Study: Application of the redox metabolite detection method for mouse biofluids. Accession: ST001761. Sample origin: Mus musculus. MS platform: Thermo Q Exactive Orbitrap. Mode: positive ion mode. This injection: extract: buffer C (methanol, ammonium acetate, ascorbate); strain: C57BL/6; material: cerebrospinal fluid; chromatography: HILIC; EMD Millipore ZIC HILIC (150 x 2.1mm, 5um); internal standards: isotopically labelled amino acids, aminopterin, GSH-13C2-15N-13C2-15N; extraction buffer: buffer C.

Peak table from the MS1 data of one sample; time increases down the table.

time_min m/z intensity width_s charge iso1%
19.60 121.101 2.4e4 33 - -
19.63 213.145 8.9e4 33 - -
19.63 877.746 7.5e4 50 - -
19.63 939.747 6.0e4 39 - -
19.63 884.791 5.5e4 29 - -
19.63 822.741 5.4e4 53 - -
19.63 206.943 5.4e4 81 - -
19.63 753.745 5.4e4 50 - -
19.63 853.791 5.1e4 23 - -
19.63 647.781 4.8e4 42 - -
19.63 792.293 3.8e4 20 - -
19.63 868.728 3.5e4 24 - -
19.63 138.091 2.8e4 56 - -
19.63 842.799 2.6e4 14 - -
19.63 405.299 2.4e4 11 - -
19.63 290.883 2.3e4 20 - -
19.65 539.846 1.1e5 44 - -
19.65 932.702 1.1e5 48 - -
19.65 762.765 9.3e4 48 - -
19.65 128.914 9.2e4 24 - -
19.65 128.992 9.1e4 30 - -
19.65 864.783 8.6e4 39 - -
19.65 601.846 8.0e4 29 - -
19.65 917.766 6.4e4 54 - -
19.65 274.894 5.9e4 38 - -
19.65 554.813 5.4e4 23 - -
19.65 127.075 5.1e4 149 - -
19.65 606.293 4.1e4 33 - -
19.65 694.846 3.8e4 30 - -
19.65 887.265 3.4e4 39 - -
19.65 595.302 2.9e4 15 - -
19.65 188.129 2.5e4 20 - -
19.65 426.868 2.4e4 27 - -
19.65 644.339 2.2e4 15 - -
19.65 73.196 2.0e4 14 - -
19.68 740.784 1.2e5 51 - -
19.68 866.756 1.1e5 41 - -
19.68 835.756 9.6e4 44 - -
19.68 487.841 9.3e4 56 - -
19.68 769.810 8.3e4 41 - -
19.68 625.800 8.0e4 33 - -
19.68 954.683 6.9e4 54 - -
19.68 466.856 6.1e4 27 - -
19.68 677.311 4.3e4 24 2 92
19.68 805.757 3.2e4 24 - -
19.68 750.301 3.2e4 32 - -
19.68 571.849 3.0e4 41 - -
19.68 655.830 3.0e4 27 - -
19.68 758.818 2.9e4 23 - -
19.68 657.302 2.6e4 33 - -
19.68 158.117 2.4e4 15 - -
19.68 117.102 2.1e4 15 - -
19.68 350.986 2.1e4 14 - -
19.70 393.863 4.9e4 45 - -
19.70 128.942 4.5e4 33 - -
19.70 274.925 3.9e4 27 - -
19.70 128.965 3.8e4 24 - -
19.70 593.805 3.6e4 47 - -
19.70 166.975 3.5e4 33 - -
19.70 781.302 3.0e4 9 - -
19.70 803.284 2.7e4 48 - -
19.70 83.060 2.3e4 21 - -
19.73 136.062 9.2e4 9 - -
19.73 382.878 6.5e4 36 - -
19.73 528.855 4.7e4 32 - -
19.73 699.794 3.5e4 33 - -
19.73 273.167 3.1e4 59 - -
19.73 118.086 2.9e4 14 - -
19.73 929.758 2.5e4 9 - -
19.73 261.120 2.5e4 32 - -
19.75 447.849 1.0e5 39 - -
19.75 875.774 1.0e5 48 - -
19.75 572.820 6.5e4 17 - -
19.75 274.935 6.2e4 33 - -
19.75 731.763 4.7e4 24 - -
19.75 719.302 4.0e4 38 - -
19.75 624.329 3.5e4 6 - -
19.75 559.855 3.1e4 38 - -
19.75 320.903 2.9e4 23 - -
19.78 685.828 1.1e5 35 - -
19.78 811.802 7.5e4 29 - -
19.78 169.949 6.0e4 33 - -
19.78 908.746 5.7e4 48 - -
19.78 170.950 5.3e4 33 - -
19.78 943.688 4.0e4 20 - -
19.78 721.776 3.7e4 17 - -
19.78 128.938 3.3e4 24 - -
19.78 879.718 2.9e4 33 - -
19.78 142.967 2.7e4 6 - -
19.78 122.096 2.6e4 110 - -
19.78 827.738 2.5e4 14 - -
19.78 73.196 1.9e4 9 - -
19.80 751.773 9.6e4 51 - -
19.80 234.912 8.8e4 12 - -
19.80 643.837 7.7e4 48 - -
19.80 572.805 6.3e4 27 - -
19.80 950.737 5.7e4 42 - -
19.80 519.822 4.6e4 44 - -
19.80 98.984 4.4e4 72 - -
19.80 444.851 4.1e4 23 - -
19.80 752.273 3.6e4 18 - -
19.80 876.274 3.4e4 24 - -
19.80 348.989 2.7e4 20 - -
19.80 759.219 2.6e4 12 - -
19.83 846.746 5.8e4 47 - -
19.83 834.284 3.3e4 38 - -
19.83 659.275 2.7e4 15 - -
19.83 948.765 2.6e4 11 - -
19.83 141.066 2.3e4 8 - -
19.83 845.275 2.3e4 18 - -
19.91 551.812 6.2e4 23 - -
19.91 96.957 2.5e4 14 - -
19.91 268.103 1.8e4 20 - -
19.93 838.717 2.8e4 8 - -
19.93 686.199 2.6e4 56 - -
19.93 476.198 1.8e4 12 - -
19.93 398.872 1.7e4 6 - -
19.96 584.798 5.5e4 26 - -
19.96 183.138 2.7e4 27 - -
19.96 785.734 2.3e4 27 - -
19.96 796.727 2.3e4 12 - -
19.96 934.678 2.0e4 11 - -
19.98 604.794 3.8e4 38 - -
19.98 169.133 2.6e4 15 - -
19.98 539.163 1.8e4 14 - -
20.01 717.767 2.7e4 11 - -
20.01 668.780 2.7e4 17 - -
20.01 261.120 1.7e4 9 - -
20.03 549.804 4.8e4 17 - -
20.03 524.836 4.1e4 17 - -
20.03 690.761 3.6e4 17 - -
20.03 752.760 2.8e4 8 - -
20.03 496.820 2.8e4 9 - -
20.03 732.751 2.3e4 8 - -
20.03 228.195 2.0e4 30 - -
20.03 656.776 1.9e4 15 - -
20.03 168.138 1.8e4 29 - -
20.03 416.373 1.7e4 30 - -
20.06 539.803 2.4e4 9 - -
20.06 602.785 2.3e4 12 - -
20.08 692.747 2.6e4 12 - -
20.08 706.777 2.4e4 9 - -
20.08 550.814 2.2e4 15 - -
20.08 684.795 2.1e4 9 - -
20.08 316.904 1.9e4 15 - -
20.08 200.164 1.9e4 18 - -
20.08 272.915 1.8e4 11 - -
20.08 83.060 1.7e4 15 - -
20.11 546.792 6.3e4 17 - -
20.11 652.759 5.3e4 17 - -
20.11 586.785 5.2e4 15 - -
20.11 674.746 4.6e4 14 - -
20.11 608.776 4.2e4 15 - -
20.11 630.782 3.3e4 14 - -
20.11 478.837 2.8e4 18 - -
20.11 613.778 2.5e4 11 - -
20.11 758.722 2.5e4 9 - -
20.11 464.843 1.8e4 17 - -
20.11 405.299 1.8e4 20 - -
20.11 642.804 1.7e4 12 - -
20.13 454.842 3.0e4 24 - -
20.13 500.818 3.0e4 15 - -
20.13 358.880 2.6e4 39 - -
20.13 842.705 2.5e4 6 - -
20.13 608.801 2.5e4 14 - -
20.13 412.866 2.4e4 18 - -
20.13 714.765 2.3e4 17 - -
20.13 670.802 2.0e4 14 - -
20.16 568.783 9.8e4 14 - -
20.16 292.882 2.9e4 15 - -
20.16 156.138 2.7e4 53 - -
20.16 436.840 2.4e4 14 - -
20.18 462.819 1.1e5 17 - -
20.18 502.812 7.9e4 17 - -
20.18 334.873 5.8e4 23 - -
20.18 524.819 3.2e4 17 - -
20.18 480.820 2.7e4 20 - -
20.18 156.150 1.7e4 36 - -
20.21 418.856 4.1e4 20 - -
20.21 330.876 4.1e4 12 - -
20.21 98.984 3.5e4 15 - -
20.21 346.894 3.5e4 18 - -
20.21 306.902 3.4e4 18 - -
20.21 668.733 3.1e4 11 - -
20.21 280.923 1.9e4 9 - -
20.21 129.127 1.7e4 35 - -
20.23 478.793 5.5e4 21 - -
20.23 440.838 3.5e4 20 - -
20.23 302.902 3.3e4 17 - -
20.23 428.841 2.6e4 12 - -
20.23 494.813 2.3e4 11 - -
20.23 502.838 2.2e4 12 - -
20.23 368.874 2.1e4 14 - -
20.23 470.816 2.0e4 12 - -
20.23 186.918 2.0e4 21 - -
20.23 602.757 1.7e4 14 - -
20.26 412.822 6.8e4 24 - -
20.26 224.912 5.4e4 26 - -
20.26 268.902 4.4e4 20 - -
20.26 390.830 3.7e4 23 - -
